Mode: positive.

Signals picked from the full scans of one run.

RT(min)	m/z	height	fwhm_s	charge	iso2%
5.12	177.055	3.5e1	4	-	-
5.12	145.051	2.5e1	3	-	-
5.12	551.142	2.4e1	2	-	-
5.13	594.236	6.5e1	9	-	-
5.14	787.144	8.2e1	3	1	-
5.15	128.956	6.7e1	29	-	-
5.15	824.052	1.7e1	4	-	-
5.17	594.228	7.4e1	4	-	-
5.17	130.970	6.9e1	50	-	-
5.17	110.024	1.7e1	28	-	-
5.18	793.131	1.9e1	5	-	-
5.18	607.133	6.4e1	4	-	-
5.18	799.121	3.5e1	3	-	-
5.18	158.006	3.2e1	20	-	-
5.19	182.969	2.2e1	7	-	-
5.19	169.978	1.7e1	9	-	-
5.20	503.162	8.4e1	3	-	-
5.20	433.093	8.4e1	3	-	-
5.21	786.164	2.3e1	3	-	-
5.22	191.142	3.5e1	3	-	-
5.23	209.152	8.0e1	3	-	-
5.23	463.097	3.0e1	3	-	-
5.23	111.985	2.4e1	5	-	-
5.23	742.154	1.6e1	5	-	-
5.24	105.040	3.6e1	3	-	-
5.24	550.210	3.4e1	8	-	-
5.24	383.124	2.2e1	4	-	-
5.24	797.247	2.1e1	3	-	-
5.26	837.188	1.9e1	4	-	-
5.29	1530.166	7.7e1	3	1	-
5.29	631.056	2.2e1	3	-	-
5.29	1017.156	3.2e1	2	-	-
5.29	748.200	1.6e1	3	-	-
5.30	757.143	5.9e1	5	-	-
5.30	1007.161	3.6e1	3	-	-
5.30	590.025	3.4e1	3	-	-
5.30	1533.192	2.8e1	3	-	-
5.30	330.060	2.8e1	3	-	-
5.30	497.971	1.8e1	4	-	-
5.31	955.164	8.6e1	3	-	-
5.31	522.213	8.6e1	4	-	-
5.31	592.013	6.4e1	6	-	-
5.31	999.166	2.5e1	4	-	-
5.32	113.967	5.1e1	4	-	-
5.32	536.231	1.8e1	3	-	-
5.34	845.152	6.0e1	4	-	-
5.34	515.119	5.0e1	3	-	-
5.34	625.137	1.4e1	5	-	-
5.34	191.144	8.1e1	3	-	-
5.34	507.089	5.2e1	4	1	-
5.34	802.168	1.7e1	4	-	-
5.35	133.104	7.4e1	3	-	-
5.35	149.134	4.8e1	3	-	-
5.35	416.242	2.8e1	3	-	-
5.35	115.975	1.6e1	8	-	-
5.39	469.015	2.0e1	4	-	-
5.40	835.199	8.9e1	3	1	-
5.40	186.961	3.9e1	6	-	-
5.41	110.021	1.9e1	38	-	-
5.41	159.970	1.4e1	6	-	-
5.42	113.969	6.4e1	16	-	-
5.42	111.024	5.2e1	55	-	-
5.42	169.975	1.9e1	5	-	-
5.43	520.200	4.5e1	7	-	-
5.43	775.143	4.5e1	4	-	-
5.44	154.988	2.3e1	3	-	-
5.45	186.956	4.3e1	21	-	-
5.45	158.003	3.0e1	9	-	-
5.45	641.162	1.9e1	2	-	-
5.45	102.017	1.8e1	10	-	-
5.45	130.010	1.5e1	7	-	-
5.48	392.236	5.8e1	3	-	-
5.48	509.115	5.1e1	4	-	-
5.51	834.181	4.6e1	4	-	-
5.51	111.989	2.9e1	9	-	-
5.51	830.152	2.5e1	3	-	-
5.52	714.151	4.7e1	3	-	-
5.52	1181.229	2.8e1	2	-	-
5.52	587.045	1.7e1	3	-	-
5.53	692.152	7.6e1	4	-	-
5.53	491.092	6.8e1	5	-	-
5.53	790.090	3.9e1	3	-	-
5.53	788.084	2.4e1	5	-	-
5.53	774.185	1.4e1	4	-	-
5.54	711.148	4.7e1	3	-	-
5.54	177.055	2.8e1	6	-	-
5.54	154.991	2.2e1	6	-	-
5.54	757.168	1.5e1	4	-	-
5.55	761.154	5.0e1	5	-	-
5.55	158.005	3.1e1	8	-	-
5.55	341.133	1.4e1	3	-	-
5.56	835.204	7.7e1	3	-	-
5.56	592.164	6.1e1	2	-	-
5.56	511.146	1.8e1	3	-	-
5.57	595.256	4.1e1	3	-	-
5.57	793.138	3.0e1	5	-	-
5.58	556.118	2.0e1	3	-	-
5.59	112.020	1.9e1	28	-	-
5.59	271.175	1.8e1	4	-	-
5.62	171.993	1.4e1	4	-	-
5.63	169.975	1.8e1	13	-	-
5.63	154.995	1.7e1	5	-	-
5.64	249.108	3.6e1	3	-	-
5.64	494.114	2.8e1	3	-	-
5.64	115.966	1.5e1	6	-	-
5.64	114.972	1.4e1	5	-	-
5.66	787.184	2.8e1	4	-	-
5.67	771.186	8.6e1	2	-	-
5.67	419.124	5.4e1	3	-	-
5.67	182.972	2.5e1	4	-	-
5.67	998.230	1.6e1	5	-	-
5.68	743.199	3.1e1	4	-	-
5.69	569.139	2.5e1	3	-	-
5.69	169.980	2.1e1	6	-	-
5.69	331.072	1.7e1	5	-	-
5.72	494.106	4.8e1	4	-	-
5.72	671.145	3.8e1	4	-	-
5.72	789.175	2.1e1	4	-	-
5.72	130.015	1.5e1	5	-	-
5.73	677.327	2.5e1	3	-	-
5.73	130.971	8.0e1	8	-	-
5.73	128.956	6.4e1	33	-	-
5.73	768.254	4.3e1	3	-	-
5.73	285.163	2.6e1	6	-	-
5.73	102.020	1.6e1	6	-	-
5.74	681.149	1.6e1	4	-	-
5.76	414.014	1.6e1	2	-	-
5.77	186.958	4.1e1	9	-	-
5.78	493.108	4.9e1	9	-	-
5.79	666.167	3.5e1	4	-	-
5.81	613.256	3.4e1	4	-	-
5.81	986.166	2.1e1	3	-	-
5.82	1571.958	5.3e1	5	-	-
5.82	130.016	1.4e1	4	-	-
5.83	719.169	7.5e1	2	-	-
5.83	186.955	3.0e1	4	-	-
5.84	219.098	5.1e1	3	-	-
5.84	760.151	3.3e1	4	-	-
5.86	113.969	8.1e1	97	-	-
5.89	776.149	2.9e1	3	-	-
5.89	775.155	6.4e1	3	-	-
5.89	130.973	4.8e1	3	-	-
5.90	139.042	7.4e1	4	-	-
5.90	121.032	3.8e1	3	-	-
5.90	515.216	3.6e1	4	-	-
5.91	831.168	5.1e1	4	-	-
5.91	1122.776	2.0e1	6	-	-
5.92	358.129	4.8e1	3	-	-
5.93	719.318	2.7e1	3	-	-
5.93	112.020	2.7e1	9	-	-
5.94	689.165	5.8e1	4	-	-
5.94	341.122	4.8e1	6	-	-
5.94	527.126	4.4e1	5	-	-
5.94	311.121	3.4e1	3	-	-
5.94	158.002	2.9e1	14	-	-
5.94	359.119	1.4e1	3	-	-
5.95	367.085	5.1e1	4	-	-
5.95	154.990	2.4e1	6	-	-
5.95	111.987	2.2e1	6	-	-
5.96	687.139	5.4e1	4	-	-
5.96	186.958	4.3e1	3	-	-
5.96	331.066	1.9e1	4	-	-
5.97	110.024	2.1e1	10	-	-
5.97	339.065	1.6e1	3	-	-
5.98	1705.121	2.2e1	5	-	-
5.98	110.020	1.8e1	4	-	-
5.98	461.179	1.5e1	2	-	-
6.00	169.980	2.2e1	6	-	-
6.02	422.209	2.9e1	3	-	-
6.03	141.962	5.2e1	11	-	-
6.03	171.995	2.0e1	7	-	-
6.04	469.083	9.3e1	4	-	-
6.05	102.020	1.8e1	9	-	-
6.05	130.970	7.5e1	37	-	-
6.05	353.069	5.9e1	4	-	-
6.05	111.990	3.9e1	6	-	-
6.05	600.088	2.7e1	4	-	-
6.06	186.960	4.1e1	3	-	-
6.06	721.159	1.6e1	5	-	-
6.08	169.981	2.0e1	5	-	-
6.09	527.115	4.5e1	4	-	-
6.09	112.962	1.5e1	6	-	-
6.11	671.152	7.9e1	3	-	-
6.11	691.174	4.5e1	2	-	-
6.11	793.196	2.5e1	3	-	-
6.11	515.103	2.0e1	4	-	-
6.13	110.021	2.1e1	4	-	-
6.14	331.068	4.4e1	3	-	-
6.14	479.100	1.7e1	4	-	-
6.16	169.975	2.2e1	4	-	-
6.17	779.195	3.5e1	4	1	-
6.18	171.990	1.6e1	5	-	-
6.19	110.024	1.9e1	4	-	-
6.19	115.971	1.4e1	3	-	-
6.22	659.155	4.6e1	5	-	-
6.22	477.120	3.2e1	3	-	-
6.22	801.155	2.6e1	5	-	-
6.23	169.982	2.0e1	5	-	-
6.24	158.005	3.6e1	21	-	-
6.24	110.021	1.8e1	4	-	-
